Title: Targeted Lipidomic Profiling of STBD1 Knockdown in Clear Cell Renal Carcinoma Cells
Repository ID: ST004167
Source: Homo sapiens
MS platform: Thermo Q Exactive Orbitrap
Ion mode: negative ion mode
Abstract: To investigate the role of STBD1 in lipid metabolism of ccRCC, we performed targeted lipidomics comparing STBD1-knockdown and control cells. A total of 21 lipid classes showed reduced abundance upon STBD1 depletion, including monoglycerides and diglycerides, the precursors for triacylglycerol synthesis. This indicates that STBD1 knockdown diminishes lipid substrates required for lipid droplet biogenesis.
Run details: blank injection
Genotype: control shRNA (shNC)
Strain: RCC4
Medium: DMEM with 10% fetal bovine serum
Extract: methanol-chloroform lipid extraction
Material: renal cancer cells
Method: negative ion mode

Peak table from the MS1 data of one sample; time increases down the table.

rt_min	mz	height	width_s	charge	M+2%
11.49	922.4942	5.9e4	10	1	37
11.49	796.5863	5.3e4	8	-	-
11.49	844.6432	5.3e4	15	-	-
11.49	1033.7159	4.9e4	7	-	-
11.49	990.4823	3.9e4	11	1	48
11.49	1142.6705	3.5e4	7	-	-
11.49	676.5891	3.0e4	7	-	-
11.49	855.6772	2.8e4	10	-	-
11.49	822.5639	2.7e4	20	-	-
11.49	822.6020	2.4e4	7	-	-
11.49	876.5855	2.2e4	21	1	-
11.49	872.5691	1.9e4	8	-	-
11.49	487.3223	1.9e4	36	-	-
11.49	1442.7003	1.6e4	8	-	-
11.49	945.5771	1.5e4	13	-	-
11.51	786.5190	1.0e5	10	1	25
11.51	1000.5089	9.6e4	10	1	-
11.51	854.5068	8.2e4	10	1	36
11.51	1068.4957	5.6e4	11	1	-
11.51	813.5398	5.1e4	10	-	-
11.51	926.5058	3.7e4	10	1	-
11.51	1136.4829	3.6e4	10	-	-
11.51	1058.4682	3.1e4	11	1	-
11.51	779.5796	3.1e4	7	-	-
11.51	994.4929	3.0e4	10	1	-
11.51	858.5174	2.9e4	10	-	-
11.51	1126.4566	2.7e4	8	-	-
11.51	1062.4809	2.5e4	8	-	-
11.51	910.5264	2.4e4	7	-	-
11.51	874.5941	2.2e4	10	-	-
11.51	1130.4671	2.0e4	13	-	-
11.51	848.5142	2.0e4	8	-	-
11.51	1090.5765	1.8e4	19	1	-
11.51	809.6036	1.8e4	16	1	-
11.51	485.3486	1.7e4	75	-	-
11.51	307.8519	1.7e4	33	-	-
11.51	758.6054	1.6e4	15	-	-
11.51	271.1554	1.5e4	44	-	-
11.51	474.3099	1.4e4	20	-	-
11.51	265.9509	1.1e4	33	-	-
11.54	980.6809	1.1e5	7	1	40
11.54	1126.6856	4.7e4	7	1	-
11.54	944.7043	4.4e4	5	-	-
11.54	949.5105	1.7e4	11	-	-
11.54	1023.5943	1.6e4	15	-	-
11.54	220.1466	1.5e4	21	-	-
11.54	1012.5608	1.3e4	15	-	-
11.54	317.1607	1.2e4	19	-	-
11.54	394.8914	1.2e4	38	-	-
11.54	299.9193	1.1e4	49	-	-
11.54	225.0769	1.1e4	23	-	-
11.54	868.6434	1.0e4	13	-	-
11.57	257.1395	1.4e4	52	-	-
11.57	253.1809	1.4e4	62	-	-
11.57	309.1714	1.3e4	14	-	-
11.57	824.7694	1.2e4	39	-	-
11.57	730.3399	1.2e4	6	-	-
11.57	576.8642	1.2e4	6	-	-
11.57	325.2023	1.0e4	10	-	-
11.59	473.2828	1.1e5	14	-	-
11.59	656.5162	1.0e5	8	-	-
11.59	772.5478	5.0e4	10	1	-
11.59	674.5032	3.9e4	11	-	-
11.59	1170.7654	3.4e4	6	-	-
11.59	840.5353	2.4e4	6	-	-
11.59	643.8509	1.6e4	19	-	-
11.59	908.5240	1.6e4	10	-	-
11.59	208.0648	1.4e4	21	-	-
11.59	491.3598	1.4e4	29	-	-
11.59	433.8749	1.3e4	18	-	-
11.59	281.2124	1.3e4	18	-	-
11.59	277.1446	1.3e4	21	-	-
11.62	647.4849	6.1e4	8	1	42
11.62	1248.7815	5.3e4	6	1	-
11.62	915.6346	4.6e4	11	1	45
11.62	1197.6122	2.6e4	11	1	-
11.62	1265.5991	2.2e4	11	-	-
11.62	646.4868	1.6e4	6	-	-
11.62	874.6666	1.4e4	11	-	-
11.62	299.9609	1.3e4	29	-	-
11.62	429.8598	1.2e4	14	-	-
11.62	227.8941	1.1e4	13	-	-
11.62	368.2679	1.1e4	13	-	-
11.65	1154.7787	9.5e4	6	1	-
11.65	870.6238	8.3e4	13	1	-
11.65	1061.6382	7.8e4	11	1	-
11.65	1129.6253	5.5e4	10	1	-
11.65	756.5904	4.6e4	11	1	-
11.65	983.6224	3.9e4	11	1	58
11.65	797.6532	3.7e4	10	1	-
11.65	1051.6080	2.9e4	10	-	-
11.65	849.6472	2.7e4	11	-	-
11.65	512.1667	1.5e4	28	-	-
11.65	912.5942	1.4e4	8	-	-
11.65	1042.7421	1.3e4	6	-	-
11.67	934.5378	5.0e4	11	1	20
11.67	682.5320	4.6e4	8	-	-
11.67	1002.5211	2.9e4	18	1	-
11.67	856.5224	2.2e4	13	-	-
11.67	1119.5970	2.1e4	14	1	-
11.67	226.9661	1.4e4	18	-	-
11.67	393.8940	1.3e4	51	-	-
11.67	230.9557	1.2e4	18	-	-
11.67	924.5503	1.0e4	11	-	-
11.70	866.5505	8.9e4	10	1	-
11.70	899.6479	8.0e4	11	1	-
11.70	967.6357	4.3e4	11	-	-
11.70	673.5015	3.2e4	10	-	-
11.70	1035.6222	2.4e4	10	1	-
11.70	1070.5089	2.3e4	13	-	-
11.70	207.0662	1.7e4	37	-	-
11.70	889.6198	1.7e4	10	-	-
11.70	700.5227	1.5e4	14	-	-
11.70	992.4942	1.2e4	10	-	-
11.70	771.6378	1.2e4	10	-	-
11.70	214.1447	1.1e4	13	-	-
11.70	860.5341	1.0e4	7	-	-
11.73	1104.6155	1.6e4	7	-	-
11.73	1038.5843	1.6e4	8	-	-
11.73	317.8306	1.2e4	13	-	-
11.73	863.6482	1.1e4	8	-	-
11.76	709.5440	6.1e4	8	1	-
11.76	902.6087	3.0e4	21	1	-
11.76	248.9838	2.6e4	52	-	-
11.76	626.5732	2.0e4	7	-	-
11.76	672.8596	1.1e4	14	-	-
11.76	504.1352	1.1e4	10	-	-
11.78	842.6739	8.9e4	6	-	-
11.78	1166.7790	4.2e4	6	1	-
11.78	954.6441	2.6e4	21	-	-
11.78	1022.6315	1.4e4	8	-	-
11.78	370.8870	1.3e4	10	-	-
11.78	850.6103	1.1e4	10	-	-
11.81	769.6239	5.9e4	10	1	-
11.81	928.6276	4.6e4	16	-	-
11.81	644.8520	1.1e4	14	-	-
11.81	947.7723	1.1e4	13	-	-
11.84	886.6549	1.1e5	21	1	-
11.84	806.5926	1.2e4	8	-	-
11.86	1008.7123	9.2e4	6	1	42
11.86	716.5973	4.1e4	6	1	-
11.86	972.7367	3.3e4	6	-	-
11.89	778.5664	1.0e5	6	1	-
11.89	1154.7161	7.1e4	6	-	-
11.89	1494.9434	4.5e4	6	1	-
11.89	726.6262	4.5e4	6	-	-
11.89	682.5823	4.3e4	6	-	-
11.89	929.6293	2.4e4	21	-	-
11.89	209.0818	1.9e4	24	-	-
11.89	743.6121	1.6e4	6	-	-
11.89	630.8110	1.6e4	14	-	-
11.89	241.1081	1.6e4	57	-	-
11.89	211.0611	1.5e4	28	-	-
11.89	272.2315	1.2e4	114	-	-
11.92	752.5509	9.0e4	8	1	-
11.92	893.6831	8.6e4	6	-	-
11.92	980.6184	7.3e4	8	1	35
11.92	982.6966	6.6e4	6	-	-
11.92	1060.7137	6.0e4	8	1	-
11.92	746.5712	5.0e4	10	1	-
11.92	672.4937	4.3e4	6	-	-
11.92	933.5332	3.7e4	6	-	-
11.92	396.8913	3.3e4	34	-	-
11.92	267.1967	2.8e4	26	-	-
11.92	939.6475	2.5e4	6	-	-
11.92	317.9516	2.4e4	16	-	-
11.92	888.6614	2.3e4	23	-	-
11.92	970.5963	2.3e4	19	-	-
11.92	222.8779	2.2e4	34	-	-
11.92	458.8666	1.9e4	11	-	-
11.92	391.8972	1.7e4	70	-	-
11.92	511.8853	1.2e4	14	-	-
11.94	674.4914	6.7e4	8	1	-
11.94	706.5602	5.3e4	6	-	-
11.94	211.1336	4.1e4	13	-	-
11.94	953.5900	4.1e4	8	-	-
11.94	912.6715	4.0e4	16	1	-
11.94	1022.5833	3.7e4	8	-	-
11.94	322.9139	3.0e4	13	-	-
11.94	708.8277	2.9e4	21	-	-
11.94	249.9639	2.9e4	10	-	-
11.94	203.9407	2.5e4	16	-	-
11.94	1002.5655	2.4e4	15	1	-
11.94	530.8673	2.2e4	11	-	-
11.94	373.2235	2.1e4	16	-	-
11.94	598.8552	2.0e4	11	-	-
11.94	1465.9703	1.9e4	72	-	-
11.94	692.8541	1.8e4	52	-	-
11.94	359.2080	1.5e4	47	-	-
11.94	404.8818	1.4e4	19	-	-
11.94	632.8096	1.3e4	23	-	-
11.97	862.5781	1.1e5	7	1	-
11.97	866.5895	8.8e4	11	1	-
11.97	954.5990	5.7e4	10	1	-
11.97	473.3064	4.6e4	39	-	-
11.97	527.4473	4.5e4	7	-	-
11.97	976.5498	3.7e4	8	-	-
11.97	595.8598	2.1e4	70	-	-
11.97	589.9014	1.9e4	26	-	-
11.97	443.8982	1.8e4	18	-	-
11.97	283.2281	1.8e4	40	-	-
11.97	233.9305	1.5e4	42	-	-
11.97	309.2074	1.4e4	39	-	-
12.00	742.5759	6.2e4	11	-	-
12.00	758.5928	5.3e4	6	1	-
12.00	934.5777	4.6e4	13	1	-
12.00	908.5610	4.4e4	8	1	-
12.00	1030.7421	4.1e4	5	-	-
12.00	1032.6184	2.7e4	7	-	-
12.00	566.9024	1.8e4	114	-	-
12.00	644.5998	1.4e4	8	-	-
12.00	1070.5516	1.3e4	8	-	-
12.00	463.8966	1.2e4	11	-	-
12.02	726.5238	9.4e4	6	1	-
12.02	840.5737	8.6e4	11	1	-
12.02	724.5258	7.8e4	6	1	-
12.02	848.6170	3.2e4	6	1	-
12.02	315.8338	2.0e4	59	-	-
12.05	927.6787	9.2e4	13	1	17
12.05	880.6888	3.5e4	8	1	-
12.05	870.6610	2.0e4	6	-	-
12.05	457.3177	1.4e4	54	-	-
12.05	918.6549	1.4e4	18	-	-
12.05	313.2024	1.2e4	51	-	-
12.08	1004.7260	1.0e5	7	1	-
12.08	778.5662	7.5e4	7	-	-
12.08	995.6647	4.4e4	15	1	-
12.08	698.5096	4.2e4	16	-	-
12.08	822.6028	4.2e4	7	1	-
12.08	1063.6534	3.2e4	11	1	-
12.08	700.5071	3.2e4	15	-	-
12.08	666.5960	2.5e4	16	-	-
12.08	1072.7128	2.2e4	7	-	-
12.08	1131.6406	1.8e4	10	1	-
12.08	985.6364	1.5e4	10	-	-
12.08	1199.6289	1.4e4	8	-	-
12.08	328.9041	1.4e4	52	-	-
12.08	628.7969	1.3e4	54	-	-
12.08	307.8521	1.0e4	13	-	-
12.10	833.6770	9.2e4	13	1	15
12.10	824.6179	3.4e4	13	1	-
12.10	901.6634	3.2e4	11	1	-
12.10	255.8223	2.0e4	18	-	-
12.10	791.4924	1.9e4	8	-	-
12.10	1036.7522	1.4e4	6	-	-
12.10	1053.6235	1.3e4	16	-	-
12.13	947.6599	2.9e4	7	1	-
12.13	257.8194	1.7e4	56	-	-
12.18	365.8880	1.4e4	114	-	-
12.18	694.7868	1.0e4	16	-	-
12.21	1221.8211	3.7e4	8	1	-
12.21	871.6951	1.5e4	20	-	-
12.24	1206.8106	3.1e4	7	1	-
12.27	673.8760	1.4e4	67	-	-
12.30	656.5763	1.0e5	7	-	-
12.30	914.6466	7.6e4	7	1	36
12.30	683.5955	6.2e4	13	1	-
12.30	845.6795	5.4e4	12	-	-
12.30	780.5832	5.2e4	7	1	-
12.30	474.3100	1.7e4	51	-	-
12.30	352.9117	1.4e4	52	-	-
12.30	333.1358	1.3e4	25	-	-
12.30	271.1555	1.2e4	18	-	-
12.32	892.6079	1.1e5	8	1	-
12.32	1316.7674	9.3e4	7	1	-
12.32	754.5673	7.3e4	7	-	-
12.32	1238.7542	6.5e4	7	-	-
12.32	1134.7893	5.4e4	7	-	-
12.32	810.6832	5.1e4	7	-	-
12.32	982.6317	3.2e4	5	1	-
12.32	1306.7408	3.0e4	7	-	-
12.32	1240.7557	2.6e4	7	-	-
12.32	1197.7853	2.4e4	5	-	-
12.32	627.5606	2.1e4	10	-	-
12.32	443.8658	2.1e4	113	-	-
12.32	304.9145	2.0e4	49	-	-
12.32	492.8217	1.5e4	52	-	-
12.32	774.8014	1.5e4	46	-	-
12.32	383.1901	1.5e4	20	-	-
12.32	390.8918	1.4e4	54	-	-
12.32	230.8997	1.3e4	18	-	-
12.32	657.8892	1.3e4	43	-	-
12.32	512.1672	1.2e4	25	-	-
12.32	712.8395	1.1e4	26	-	-
12.35	966.6476	7.1e4	8	1	21
12.35	866.5920	6.4e4	8	1	-
12.35	888.6313	5.7e4	6	1	-
12.35	784.6681	4.3e4	5	-	-
12.35	637.5893	3.9e4	10	-	-
12.35	865.5971	3.3e4	6	-	-
12.35	919.5607	1.6e4	6	-	-
12.35	393.8940	1.6e4	33	-	-
12.35	390.9023	1.5e4	49	-	-
12.35	531.8840	1.3e4	41	-	-
12.35	422.8373	1.3e4	18	-	-
12.35	666.8434	1.2e4	23	-	-
12.35	934.6990	1.1e4	7	-	-
12.35	299.1868	1.1e4	28	-	-
12.35	647.4668	1.1e4	16	-	-
12.38	710.6330	6.5e4	6	1	-
12.38	700.6026	6.1e4	6	1	-
12.38	727.6212	2.7e4	5	-	-
12.38	956.6149	2.6e4	6	-	-
12.38	806.5972	2.3e4	13	-	-
12.38	463.8966	1.3e4	25	-	-
12.38	840.7896	1.3e4	49	-	-
12.41	692.6210	6.5e4	13	1	-
12.41	682.5925	5.2e4	13	-	-
12.41	709.6109	2.6e4	12	-	-
12.41	730.6138	2.5e4	8	-	-
12.41	848.6196	2.4e4	7	-	-
12.41	696.7843	1.2e4	43	-	-
12.43	695.5954	7.5e4	7	1	-
12.43	792.5824	6.9e4	7	1	-
12.43	712.5260	3.5e4	7	-	-
12.43	714.5240	3.2e4	7	-	-
12.43	740.6430	2.3e4	7	-	-
12.43	279.8568	1.8e4	54	-	-
12.43	253.1809	1.0e4	49	-	-
12.46	858.6594	8.5e4	7	1	35
12.46	936.6775	3.2e4	7	1	34
12.46	672.8599	2.2e4	56	-	-
12.46	487.3225	1.4e4	52	-	-
12.46	340.9407	1.2e4	28	-	-
12.46	426.8487	1.2e4	13	-	-
12.46	394.8914	1.1e4	25	-	-
12.49	642.5608	5.7e4	7	-	-
12.49	652.5895	5.4e4	7	-	-
12.49	626.7992	1.5e4	51	-	-
12.49	433.8753	1.2e4	44	-	-
12.49	386.8625	1.1e4	26	-	-
12.51	910.6612	1.0e5	8	1	-
12.51	1044.7570	8.0e4	8	1	-
12.51	956.6524	4.0e4	7	-	-
12.51	243.9530	3.9e4	62	-	-
12.51	1112.7447	2.7e4	8	-	-
12.51	942.6864	2.7e4	7	-	-
12.51	878.5934	2.3e4	8	-	-
12.51	812.6187	1.9e4	10	-	-
12.51	562.8240	1.7e4	68	-	-
12.51	226.9623	1.3e4	46	-	-
12.51	288.8589	1.2e4	29	-	-
12.51	672.5743	1.2e4	10	-	-
12.54	864.6719	5.6e4	8	1	53
12.54	824.5798	4.6e4	11	1	-
12.54	892.5677	2.5e4	13	1	-
12.54	694.5927	2.1e4	7	-	-
12.54	704.6216	2.0e4	10	-	-
12.54	560.8089	1.5e4	62	-	-
12.54	576.8648	1.4e4	46	-	-
12.57	960.5528	2.2e4	7	-	-
12.57	786.6022	1.6e4	8	-	-
12.57	1028.5416	1.2e4	8	-	-
12.57	251.0924	1.1e4	21	-	-
12.60	1076.7005	1.1e5	7	1	50
12.60	1222.7036	7.1e4	8	1	-
12.60	1144.6874	5.6e4	8	1	-
12.60	1035.7321	5.1e4	8	1	-
12.60	1212.6771	3.4e4	7	-	-
12.60	1290.6903	3.2e4	7	-	-
12.60	824.7708	3.1e4	28	-	-
12.60	1280.6616	3.0e4	7	-	-
12.60	248.9855	3.0e4	118	-	-
12.60	783.6117	1.8e4	18	-	-
12.60	375.8782	1.7e4	44	-	-
12.60	598.8561	1.4e4	41	-	-
12.60	630.8121	1.4e4	47	-	-
12.63	668.5762	4.8e4	7	-	-
12.63	341.2701	1.9e4	41	-	-
12.63	281.2125	1.3e4	54	-	-
12.63	220.8774	1.2e4	23	-	-
12.63	200.9396	1.1e4	10	-	-
12.65	1191.7822	1.4e4	11	-	-
12.65	740.8475	1.4e4	52	-	-
12.65	225.0769	1.1e4	8	-	-
12.68	473.2831	1.0e5	11	1	-
12.68	236.1054	5.0e4	16	-	-
12.68	1250.7973	4.6e4	6	1	-
12.68	1172.7804	4.0e4	6	-	-
12.68	221.1546	3.5e4	15	-	-
12.68	825.7653	2.7e4	24	-	-
12.68	766.4017	2.4e4	8	-	-
12.68	217.8654	2.2e4	30	-	-
12.68	674.5182	1.8e4	6	-	-
12.68	732.5920	1.6e4	8	-	-
12.68	558.8117	1.4e4	47	-	-
12.68	844.8019	1.4e4	16	-	-
12.68	220.1467	1.3e4	20	-	-
12.68	230.8997	1.3e4	18	-	-
12.68	299.9610	1.1e4	24	-	-
12.71	758.6074	1.1e5	13	1	-
12.71	684.5475	7.8e4	10	-	-
12.71	675.5162	5.9e4	8	1	49
12.71	294.1794	5.7e4	18	-	-
12.71	773.4119	1.9e4	6	-	-
12.71	344.1356	1.7e4	18	-	-
12.71	753.5328	1.7e4	6	-	-
12.71	345.1923	1.3e4	44	-	-
12.71	289.8859	1.2e4	15	-	-
12.71	894.5820	1.2e4	13	-	-
